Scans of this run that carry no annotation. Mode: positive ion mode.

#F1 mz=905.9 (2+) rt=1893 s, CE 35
887.7	999
793.5	779
1000.5	484
887.0	326
888.6	252
1018.4	245
791.6	238
706.5	193
631.6	147
792.7	121
775.6	114
890.9	110
447.2	106
889.6	104
870.4	98
879.4	98
1162.6	97
1618.7	87

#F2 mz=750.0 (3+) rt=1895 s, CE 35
732.4	999
700.4	540
707.5	455
701.0	444
579.4	412
733.5	324
731.5	315
705.7	299
706.3	293
605.3	289
506.3	207
1076.5	195
734.4	192
701.6	178
729.9	178
983.7	170
740.5	167
722.6	152

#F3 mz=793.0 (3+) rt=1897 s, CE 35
775.4	999
742.5	631
774.6	540
783.7	519
741.6	490
744.5	393
663.9	323
776.4	279
784.4	251
706.0	234
762.9	234
676.4	212
855.7	200
735.5	169
606.2	159
777.7	150
854.7	147
1141.0	138

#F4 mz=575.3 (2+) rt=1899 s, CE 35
561.5	999
461.6	847
552.8	766
518.9	728
566.5	448
526.0	417
822.6	375
517.0	275
505.0	255
469.3	247
557.3	236
539.1	230
480.4	225
517.9	223
1036.6	213
937.6	194
785.5	194
468.4	193

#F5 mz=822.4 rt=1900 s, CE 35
804.5	999
579.3	113
480.3	40
707.5	32

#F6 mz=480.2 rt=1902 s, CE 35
253.1	999
352.3	778
462.2	605
452.3	435
381.3	233
365.2	232
334.2	190
235.1	185
435.3	165
408.2	98
434.2	89
237.1	79
337.2	75
463.2	65
445.3	61
336.2	56
363.2	53
451.5	43

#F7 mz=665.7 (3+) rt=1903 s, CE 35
792.0	999
792.6	559
712.0	487
712.6	289
877.1	167
528.6	166
877.7	91
395.1	86
783.6	79
367.2	77
555.2	45
654.0	40
848.7	39
585.2	35

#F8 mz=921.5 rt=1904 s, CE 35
903.7	999
793.4	773
804.5	636
579.4	502
903.0	489
893.6	396
694.6	371
822.5	266
480.3	240
806.6	228
707.5	223
570.3	170
678.4	152
561.3	142
776.6	127
885.6	108
693.9	103
904.7	103

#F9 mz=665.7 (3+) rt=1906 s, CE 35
792.2	999
712.2	506
877.3	164
528.5	110
395.1	58
783.7	57
367.2	45
654.0	31
555.2	31

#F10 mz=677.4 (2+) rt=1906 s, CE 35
575.4	999
564.0	867
619.1	629
1034.7	513
921.6	472
610.0	391
579.3	375
989.6	341
668.5	316
480.2	223
874.6	212
517.8	205
555.0	190
659.5	190
822.6	170
613.5	164
566.3	153
1149.7	149

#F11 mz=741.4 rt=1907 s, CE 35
724.5	999
723.6	321
707.5	180
681.5	160
567.4	107
706.7	99
664.5	83
453.3	65
584.5	63
531.5	55
471.4	52
514.4	52
585.5	51
497.3	50
386.3	48
550.5	43
690.6	41
454.3	36

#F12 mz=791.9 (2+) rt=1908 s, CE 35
741.5	999
854.7	406
953.7	176
663.6	148
742.6	141
774.3	139
1095.8	128
712.3	127
606.1	127
1024.7	122
548.6	121
775.2	110
783.3	105
729.3	98
842.4	91
613.3	90
711.4	63
855.7	62

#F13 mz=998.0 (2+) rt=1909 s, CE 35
741.5	999
980.9	361
1095.7	351
854.6	285
742.6	213
1422.9	171
1024.7	169
953.7	154
792.2	153
1210.9	138
877.3	133
1096.9	132
1123.5	123
1423.9	102
712.3	96
933.9	87
1254.6	77
1236.6	77

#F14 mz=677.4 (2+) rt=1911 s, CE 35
575.4	999
564.0	709
618.9	480
1034.6	473
921.6	430
610.0	392
579.3	334
989.7	301
668.7	282
659.6	223
517.9	203
874.6	203
461.7	184
480.3	172
554.8	169
822.5	155
566.5	140
1149.7	132

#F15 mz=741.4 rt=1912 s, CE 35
724.5	999
723.5	323
707.6	154
681.4	147
706.7	114
567.3	88
664.5	87
471.3	70
531.4	62
453.4	60
514.3	56
584.4	53
386.2	48
585.4	47
497.4	46
550.5	40
690.6	39
663.7	37

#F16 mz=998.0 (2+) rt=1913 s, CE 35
741.6	999
1095.9	309
980.9	305
854.7	258
742.6	228
1422.9	191
1024.7	155
1210.8	151
953.7	134
877.3	123
712.1	115
792.0	115
1096.8	115
1123.4	107
1423.9	105
980.2	89
1254.7	86
855.7	78

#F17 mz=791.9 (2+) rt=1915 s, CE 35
741.6	999
854.6	439
953.8	193
742.6	168
774.3	163
775.1	162
1095.8	132
663.6	130
1024.7	123
712.2	122
729.3	113
613.3	100
783.3	97
605.9	90
548.4	90
488.1	80
855.6	77
842.5	72

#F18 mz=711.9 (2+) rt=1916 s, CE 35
741.5	999
854.6	409
569.3	238
953.7	183
606.0	159
742.6	150
682.4	123
328.1	120
470.2	103
548.5	88
1024.8	82
855.6	82
664.4	60
654.5	52
954.9	44
531.4	44
452.3	43
399.3	39

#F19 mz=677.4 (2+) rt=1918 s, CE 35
575.5	999
564.0	728
619.0	511
1034.7	454
921.7	368
610.0	361
579.3	352
989.6	277
668.5	274
659.7	263
874.6	229
480.3	198
518.0	164
554.9	160
613.5	149
775.5	148
1149.8	146
822.5	143

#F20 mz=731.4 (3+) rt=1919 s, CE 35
694.1	999
991.9	324
688.0	312
1070.7	244
536.1	225
553.1	124
1071.7	113
878.1	113
878.8	108
1040.8	89
853.6	89
1339.8	82
1040.1	82
992.8	79
670.4	74
688.7	71
770.1	71
661.4	64

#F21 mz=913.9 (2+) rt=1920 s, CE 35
809.5	999
896.1	400
1000.5	398
722.5	284
887.4	267
1018.4	176
1035.7	102
791.5	101
1087.5	91
982.5	60
1105.5	56
447.4	48
774.4	47
665.5	46
792.4	46
899.9	41
891.0	40
869.5	39

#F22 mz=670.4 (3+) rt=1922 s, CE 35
799.1	999
661.4	939
577.4	750
712.0	712
1070.7	643
651.5	249
652.4	239
586.4	220
653.3	199
884.2	183
533.1	177
1171.7	135
555.7	131
570.3	128
844.9	123
270.0	119
660.2	114
654.9	112

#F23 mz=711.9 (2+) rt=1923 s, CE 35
741.5	999
854.6	400
569.3	217
953.7	200
606.1	168
682.3	135
742.6	120
470.2	108
548.6	101
328.1	99
1024.8	69
855.6	66
693.5	64
551.3	52
541.4	48
452.2	47
654.5	45
703.0	44

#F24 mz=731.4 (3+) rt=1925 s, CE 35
694.1	999
688.1	376
1070.7	236
878.3	227
991.7	213
536.1	207
992.4	203
1040.5	186
553.1	117
1071.7	112
770.3	110
1339.9	81
670.5	80
853.6	78
661.4	64
717.1	63
671.1	62
1340.8	57

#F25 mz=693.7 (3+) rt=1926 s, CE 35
536.1	999
878.4	916
1070.7	706
991.7	522
1009.7	496
869.3	409
670.6	397
740.5	320
661.6	285
770.0	245
679.3	242
963.2	241
992.5	227
844.6	227
1339.8	226
1071.7	221
1010.7	206
770.7	204

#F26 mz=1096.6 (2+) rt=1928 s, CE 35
1339.8	999
1340.8	517
991.9	422
853.6	359
1079.5	320
1023.5	255
1070.7	250
1024.2	195
1078.5	191
1040.5	185
1468.0	144
725.5	142
1539.0	129
740.5	121
854.7	115
963.1	103
1193.8	100
654.4	96

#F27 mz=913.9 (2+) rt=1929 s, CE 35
809.4	999
896.2	447
1000.5	391
887.4	338
722.4	271
895.4	180
1018.5	155
1035.7	123
791.5	117
1087.7	85
774.4	76
1105.6	68
869.4	59
982.6	56
1069.5	54
800.5	49
999.9	48
447.3	48

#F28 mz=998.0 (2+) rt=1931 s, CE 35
741.5	999
1095.8	337
854.6	280
980.6	272
742.6	220
1422.9	184
877.2	166
792.2	162
981.3	160
1210.8	155
1024.7	141
1096.9	123
953.9	122
1424.0	113
1123.4	112
933.8	93
953.2	89
855.8	87

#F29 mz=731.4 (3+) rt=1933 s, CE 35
694.1	999
688.2	390
992.3	249
1070.7	244
991.7	208
878.3	192
535.9	154
1071.7	126
553.1	91
670.5	89
1339.8	87
661.6	82
853.6	81
1040.8	79
1040.1	76
536.5	71
869.3	69
671.2	66

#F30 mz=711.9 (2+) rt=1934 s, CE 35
741.5	999
854.7	380
569.3	201
742.5	187
606.1	175
953.7	169
328.2	121
682.3	117
470.2	113
548.6	90
855.7	77
694.3	74
1024.8	67
664.3	61
551.4	54
654.4	51
703.3	50
693.2	44

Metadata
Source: Homo sapiens
Acquired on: Thermo LTQ XL
Treatment: exercise on treadmill
Fraction: gel slice M
Method: gel loaded with 2ug_Protein
Material: sweat
Sample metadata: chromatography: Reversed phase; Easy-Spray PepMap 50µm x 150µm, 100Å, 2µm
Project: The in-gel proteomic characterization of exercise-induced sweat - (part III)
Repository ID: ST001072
